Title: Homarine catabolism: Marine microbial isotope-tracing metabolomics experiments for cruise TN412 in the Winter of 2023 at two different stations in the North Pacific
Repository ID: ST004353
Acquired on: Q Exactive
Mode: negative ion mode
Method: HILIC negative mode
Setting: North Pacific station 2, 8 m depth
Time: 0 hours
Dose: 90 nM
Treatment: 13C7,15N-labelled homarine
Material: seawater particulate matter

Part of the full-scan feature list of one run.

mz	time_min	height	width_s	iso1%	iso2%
85.003	19.94	7.1e4	58	-	-
121.028	19.94	6.8e4	7	-	-
61.004	19.94	5.8e4	16	-	-
174.042	19.94	4.3e4	25	-	-
61.017	19.97	3.2e5	7	-	-
163.051	19.98	4.7e4	19	-	-
178.073	20.00	5.3e4	23	-	-
152.082	20.00	5.0e4	12	-	-
80.024	20.01	4.0e4	17	-	-
82.048	20.03	5.2e4	29	-	-
227.069	20.04	4.4e4	14	-	-
217.073	20.08	5.7e4	76	-	-
112.051	20.08	5.5e4	33	-	-
194.906	20.08	4.2e4	12	-	-
163.070	20.08	4.1e4	13	-	-
138.066	20.09	2.9e5	103	-	-
111.019	20.09	2.8e5	84	-	-
117.020	20.09	1.5e5	15	-	-
158.072	20.09	9.8e4	37	-	-
172.051	20.09	7.9e4	12	-	-
108.032	20.09	5.5e4	9	-	-
126.019	20.09	5.2e4	77	-	-
124.014	20.09	5.1e4	15	-	-
146.046	20.09	5.1e4	21	-	-
136.014	20.09	5.0e4	17	-	-
217.084	20.09	4.3e4	33	-	-
96.032	20.09	4.1e4	20	-	-
147.067	20.11	3.7e5	102	10	14
160.051	20.11	3.5e5	52	-	-
177.078	20.11	3.1e5	61	-	-
99.019	20.11	3.0e5	84	-	-
144.056	20.11	2.7e5	100	-	-
172.062	20.11	2.5e5	59	-	-
140.046	20.11	2.3e5	26	-	-
108.056	20.11	2.1e5	62	-	-
120.019	20.11	2.1e5	15	-	-
135.055	20.11	2.0e5	80	-	-
96.008	20.11	1.9e5	59	-	-
138.030	20.11	1.8e5	25	-	-
84.019	20.11	1.7e5	48	-	-
